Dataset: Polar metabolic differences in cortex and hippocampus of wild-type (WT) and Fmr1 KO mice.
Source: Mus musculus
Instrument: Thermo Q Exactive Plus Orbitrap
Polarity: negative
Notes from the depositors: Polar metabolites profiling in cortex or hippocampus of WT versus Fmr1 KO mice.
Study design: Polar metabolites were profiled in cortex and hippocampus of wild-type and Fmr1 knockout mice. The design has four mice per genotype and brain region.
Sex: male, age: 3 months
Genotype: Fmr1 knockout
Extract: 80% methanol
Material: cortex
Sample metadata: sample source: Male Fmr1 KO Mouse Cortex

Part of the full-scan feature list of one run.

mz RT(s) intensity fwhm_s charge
118.050 480 1.5e6 7 1
96.968 480 3.2e5 6 -
134.046 481 3.8e5 10 -
256.095 481 1.4e6 21 -
382.550 481 7.1e5 28 2
88.039 482 2.1e7 7 1
292.072 482 1.8e6 16 1
318.096 482 1.5e6 21 1
112.050 482 1.0e6 4 -
263.071 482 3.8e5 18 1
228.009 482 3.3e5 24 1
424.033 483 7.5e5 23 -
171.005 484 4.9e6 23 1
693.119 484 2.9e6 21 1
197.021 484 1.1e6 23 -
78.958 484 6.7e5 16 -
162.838 484 6.2e5 23 -
96.968 484 3.5e5 6 -
106.040 484 3.4e5 10 -
242.080 484 3.1e6 16 1
603.159 484 1.2e6 14 1
346.056 485 6.5e7 24 1
540.054 485 2.4e6 27 -
154.061 485 2.1e6 20 1
160.841 485 6.9e5 23 -
294.069 485 5.9e5 16 1
199.804 485 5.1e5 26 -
202.071 485 4.7e5 23 -
145.061 485 3.4e5 4 -
89.023 487 8.5e6 14 -
134.046 487 4.2e5 7 -
166.038 488 6.3e5 13 -
88.039 489 4.7e7 10 -
208.985 489 1.6e6 30 -
93.033 489 1.3e6 11 -
102.055 489 5.8e5 7 1
127.050 489 4.3e5 4 -
387.165 491 2.9e6 12 1
210.982 491 5.5e5 30 -
477.126 491 3.2e5 15 -
130.061 492 1.5e7 17 1
142.998 492 4.1e6 27 -
165.040 492 9.5e5 39 1
89.042 494 1.6e6 14 -
793.173 494 6.9e5 17 1
261.132 494 4.7e5 9 1
88.036 494 3.2e5 6 -
608.195 494 3.1e5 14 -
283.114 494 5.5e5 11 1
106.040 495 7.2e5 9 -
541.058 495 4.3e5 26 -
121.028 495 3.5e5 173 -
88.039 497 4.7e7 8 -
181.028 497 5.2e5 14 -
109.039 497 4.9e5 7 -
147.029 497 4.6e5 18 -
218.067 498 6.7e5 16 1
145.054 498 3.8e5 10 -
90.026 498 3.2e5 44 -
298.113 498 3.6e5 8 1
112.050 499 4.1e6 21 1
195.050 499 2.5e6 27 -
94.979 499 2.0e6 17 -
662.103 499 1.5e6 27 1
93.033 499 1.3e6 10 -
87.007 499 5.9e5 8 -
319.078 499 5.1e5 8 1
302.100 499 3.6e5 22 1
126.010 499 3.5e5 6 -
127.050 501 6.4e6 16 -
333.050 501 7.4e5 10 1
170.045 501 3.2e5 14 -
231.062 501 1.1e6 12 1
145.061 502 6.0e7 16 1
188.056 502 9.2e6 13 1
128.034 502 4.4e6 18 -
109.039 502 5.8e5 10 -
261.073 502 5.5e5 10 1
147.029 502 4.8e5 7 -
146.058 502 4.6e5 10 -
144.066 502 4.5e5 13 -
101.071 502 3.2e5 13 -
471.071 502 4.1e6 10 1
79.956 504 4.0e6 7 -
161.045 504 1.7e6 21 1
87.007 504 1.2e6 4 -
167.043 504 3.4e5 11 -
787.118 504 3.2e5 13 1
115.075 505 3.2e5 74 -
124.001 506 1.2e6 6 -
124.000 506 5.3e5 11 -
200.056 506 4.9e5 18 -
379.069 506 4.3e5 10 -
123.996 506 3.2e5 4 -
375.038 506 3.2e5 21 -
124.002 508 1.4e6 6 -
126.002 509 1.2e7 10 1
87.007 509 3.2e6 6 -
93.033 509 1.4e6 13 -
131.045 509 5.2e5 14 -
359.043 511 1.3e7 13 1
125.009 511 6.1e6 18 -
358.047 511 3.2e6 13 -
125.006 511 2.1e6 18 -
130.050 511 1.3e6 4 -
251.018 511 1.0e6 13 -
175.016 511 1.0e6 10 -
351.057 511 1.0e6 10 -
106.980 511 6.8e5 18 -
278.998 511 3.5e5 17 -
124.006 512 2.6e8 18 1
249.022 512 1.1e7 13 -
499.052 512 3.6e6 10 1
102.055 512 1.8e6 8 -
175.030 512 1.1e6 8 -
749.082 512 6.4e5 10 -
301.043 512 4.0e5 14 1
167.996 512 3.9e5 16 -
874.096 512 3.2e5 11 -
624.066 512 1.2e6 10 1
78.958 513 1.0e6 7 -
271.004 513 8.5e5 19 -
374.037 513 6.9e5 12 -
81.952 513 5.1e5 14 -
71.012 513 4.7e5 11 -
175.024 515 1.5e8 16 1
115.002 515 8.2e6 23 1
94.979 515 2.3e6 24 -
124.011 515 1.9e6 18 -
149.986 515 1.2e6 16 -
125.003 515 9.1e5 18 -
93.972 515 5.9e5 17 -
123.962 515 5.2e5 7 -
250.026 515 4.2e5 12 -
113.023 515 3.3e5 17 -
124.015 515 3.1e5 13 -
300.040 516 4.3e6 14 -
112.039 516 8.3e5 7 -
76.969 518 8.0e5 49 -
132.029 518 7.3e5 7 -
152.534 518 3.7e5 24 -
124.016 518 3.3e5 13 -
114.018 519 3.6e6 8 -
88.039 521 6.5e6 6 -
225.099 521 8.0e5 20 -
431.091 522 6.2e6 22 1
350.073 522 1.2e6 16 1
96.968 522 1.2e6 11 -
174.022 522 3.2e5 4 -
93.033 523 1.3e6 8 -
299.056 523 3.2e5 14 -
174.047 525 1.8e6 11 -
174.016 525 1.0e6 31 -
306.077 525 3.6e7 21 1
382.100 526 3.7e5 26 1
78.958 528 3.1e6 14 -
174.032 528 2.3e6 14 -
110.984 528 1.5e6 17 -
174.031 528 1.1e6 16 -
112.039 529 2.6e6 13 -
272.089 529 1.0e6 23 -
174.025 529 7.4e5 6 -
134.046 529 6.2e5 24 -
244.059 529 5.8e5 18 -
74.023 529 4.6e5 8 -
96.968 530 1.8e6 8 -
104.034 530 1.1e6 11 -
146.038 530 4.2e5 16 -
102.055 532 1.2e7 24 1
214.048 532 5.3e6 18 1
78.958 532 3.5e6 7 -
93.033 532 1.2e6 7 -
168.027 532 5.2e5 23 -
174.040 533 4.7e8 25 1
146.045 533 7.5e7 23 1
156.029 533 5.4e6 24 1
115.002 533 4.9e6 18 -
147.048 533 4.5e6 23 1
182.058 533 1.3e6 24 -
129.037 533 8.9e5 20 -
343.076 533 3.4e5 14 -
130.050 535 3.4e7 25 1
132.029 535 2.0e7 7 -
88.039 535 1.3e7 14 1
175.037 535 1.9e6 25 1
74.023 535 6.3e5 14 -
71.012 535 5.0e5 14 -
128.034 536 1.4e7 23 -
114.018 536 9.4e6 25 1
112.039 536 3.3e6 7 -
173.965 536 8.9e5 20 -
196.022 536 3.8e5 24 -
96.992 536 3.3e5 24 -
176.044 537 4.8e6 24 1
174.032 537 2.8e6 10 -
94.979 537 1.7e6 4 -
371.071 537 4.1e5 14 -
71.012 539 4.6e5 6 -
133.032 540 1.5e6 10 -
174.054 540 7.6e5 4 -
174.023 540 6.5e5 6 -
247.039 542 7.9e5 18 1
300.049 542 6.0e5 20 1
147.029 543 6.9e5 7 -
174.017 543 6.0e5 4 -
160.060 543 5.1e5 18 -
134.033 543 3.7e5 18 -
239.115 545 1.4e6 17 -
426.022 546 1.4e7 21 1
132.029 547 4.1e7 18 -
171.006 547 3.6e6 16 1
93.033 547 1.4e6 7 -
73.028 547 3.4e5 7 -
211.001 547 3.4e5 18 -
620.138 548 3.3e5 11 -
428.026 549 1.2e6 18 1
341.004 549 5.2e5 11 1
154.011 549 3.8e5 16 -
94.979 550 2.0e6 14 -
487.100 550 8.9e5 17 1
186.040 550 4.5e5 18 -
606.075 552 1.2e7 19 1
324.032 552 6.6e5 19 -
274.042 552 6.0e5 17 1
274.105 552 3.3e6 19 1
96.968 553 4.8e6 9 -
273.038 554 7.3e6 17 -
76.969 554 8.6e5 17 -
73.028 554 7.0e5 7 -
597.075 554 4.3e5 14 1
613.140 555 9.6e5 23 1
323.029 556 6.3e6 19 -
493.027 556 2.0e6 13 1
443.036 556 1.4e6 13 1
93.033 556 1.3e6 29 -
124.006 556 1.0e6 9 -
302.534 556 5.4e5 20 1
344.039 556 5.3e5 19 1
246.968 556 4.5e5 17 -
444.103 556 3.5e5 13 1
398.955 556 5.1e5 13 1
112.039 559 1.5e6 9 -
117.018 560 7.0e6 19 1
147.029 560 5.5e6 19 1
168.990 560 4.9e6 23 1
73.028 560 8.1e5 13 1
99.007 560 3.2e5 14 -
78.958 562 4.8e6 17 -
338.989 562 3.5e6 19 1
129.018 562 1.8e6 17 -
190.017 562 3.2e5 23 -
96.968 563 5.5e6 10 -
124.006 563 6.0e5 7 -
96.968 567 9.3e6 4 -
361.018 568 6.6e5 12 1
78.958 569 1.3e7 7 -
399.010 569 1.3e6 10 1
207.014 569 4.4e5 29 -
275.125 569 3.6e5 16 1
135.029 570 2.0e6 56 -
191.019 570 9.2e5 26 -
347.040 571 4.4e6 19 1
281.031 571 5.1e5 14 1
253.050 571 3.4e5 18 -
133.013 572 3.2e5 4 -
266.968 572 6.2e5 10 -
78.958 573 2.3e7 6 -
96.968 573 2.0e7 6 -
140.011 573 1.5e7 19 1
89.023 573 5.3e6 6 -
240.018 573 4.0e5 12 1
445.017 575 6.6e5 13 1
76.969 576 7.1e5 17 -
219.978 576 5.2e5 14 -
229.011 578 4.6e6 19 -
237.988 578 2.3e6 13 -
326.989 578 8.7e5 14 1
115.002 578 5.3e5 6 -
239.034 579 4.9e5 16 -
132.029 580 3.5e5 14 -
96.968 582 6.0e7 10 -
134.016 582 5.7e5 7 -
98.972 582 5.1e5 16 -
78.958 583 4.3e7 7 1
292.924 583 2.0e6 17 -
93.033 583 1.2e6 7 -
322.045 583 8.4e5 19 -
174.946 583 7.7e5 23 -
196.950 583 5.1e5 14 -
194.946 585 2.7e7 16 -
176.935 585 2.6e7 17 -
158.924 585 2.8e6 16 -
178.939 585 3.9e5 14 -
96.968 586 6.0e7 9 1
512.823 586 1.7e6 13 1
216.928 586 5.5e5 26 -
316.869 586 4.1e5 12 -
414.846 586 5.2e6 13 -
314.905 588 3.9e5 23 -
93.033 589 1.2e6 14 -
71.012 590 4.5e5 10 -
221.060 590 4.5e5 14 -
89.023 592 5.9e6 10 -
333.059 592 4.5e5 23 1
78.958 593 3.0e7 10 -
76.969 593 6.6e5 6 -
133.013 595 4.1e7 19 1
445.053 595 3.3e6 18 1
106.040 595 8.5e5 9 -
275.022 595 7.8e5 11 -
435.119 595 5.4e5 22 -
115.002 596 6.2e6 17 1
238.977 598 4.5e5 13 -
506.992 598 3.6e5 21 -
112.050 599 9.6e5 9 -
289.033 599 7.7e5 14 1
168.990 599 5.5e5 22 -
88.039 599 4.5e5 33 -
334.880 599 8.6e5 26 1
505.988 601 3.1e6 20 -
87.007 601 4.3e5 19 -
560.141 602 1.6e6 13 1
254.913 602 1.4e6 10 -
402.995 603 4.4e6 17 1
321.063 603 1.2e6 10 1
535.037 603 7.0e5 12 1
320.067 603 3.1e5 10 -
236.902 604 1.4e6 11 -
179.055 605 1.4e7 17 1
161.045 605 1.3e6 17 -
174.946 605 1.0e6 9 -
277.033 605 7.6e5 11 1
319.044 605 5.3e5 14 1
482.102 605 3.5e5 19 1
565.048 605 1.8e7 14 1
272.000 606 4.1e5 14 1
395.064 606 7.6e5 13 1
473.082 608 6.6e5 15 1
401.060 609 5.5e6 17 1
135.029 610 6.1e6 23 1
89.023 610 4.7e6 7 -
207.014 610 8.3e5 23 -
146.045 610 6.3e5 34 -
303.083 611 2.7e7 26 1
443.017 611 7.7e5 26 1
184.985 612 4.4e6 30 -
76.969 612 7.0e5 10 -
461.027 612 3.2e5 26 -
285.073 612 1.5e7 26 1
96.008 613 4.0e5 6 -
362.051 616 1.4e7 19 1
535.085 616 3.5e5 27 -
180.521 618 4.7e5 17 2
102.055 619 8.3e5 7 -
425.081 621 6.5e5 20 1
130.032 621 3.4e5 16 -
489.077 621 4.4e6 22 1
241.059 621 5.3e5 20 1
607.175 622 6.1e5 20 1
112.050 622 5.7e5 6 -
563.113 622 1.6e6 23 1
151.037 623 3.6e5 19 2
205.035 628 1.7e6 20 -
275.089 629 3.8e6 18 1
96.968 629 2.6e6 33 -
260.026 629 3.3e5 34 -
89.023 631 4.9e6 6 -
102.055 632 9.5e5 87 -
112.050 632 7.8e5 10 -
89.023 634 5.0e6 9 -
271.057 634 6.0e5 14 1
106.040 635 9.7e5 23 -
471.066 635 8.2e5 13 1
241.012 635 3.9e5 15 -
107.035 635 3.4e5 7 -
289.068 635 7.6e5 14 1
94.979 636 1.9e6 19 -
112.050 638 8.4e5 9 1
259.022 638 4.5e6 36 -
175.998 641 5.0e5 17 -
353.005 641 4.7e6 17 1
78.958 642 3.1e6 6 -
133.013 644 4.0e5 7 -
166.974 647 2.5e6 19 1
226.941 647 5.5e5 22 -
334.958 647 4.0e5 13 1
611.145 648 5.8e6 19 1
305.069 648 1.0e6 19 2
322.930 648 3.2e5 16 1
78.958 650 3.3e6 13 -
244.952 650 7.3e5 16 1
236.023 651 5.4e5 15 1
633.128 651 3.1e5 16 1
94.979 652 1.9e6 12 -
588.076 654 3.8e5 18 1
106.040 657 7.5e5 10 1
96.959 658 1.0e6 7 -
112.050 658 8.1e5 12 -
261.073 658 6.8e5 16 1
275.018 658 5.3e5 19 -
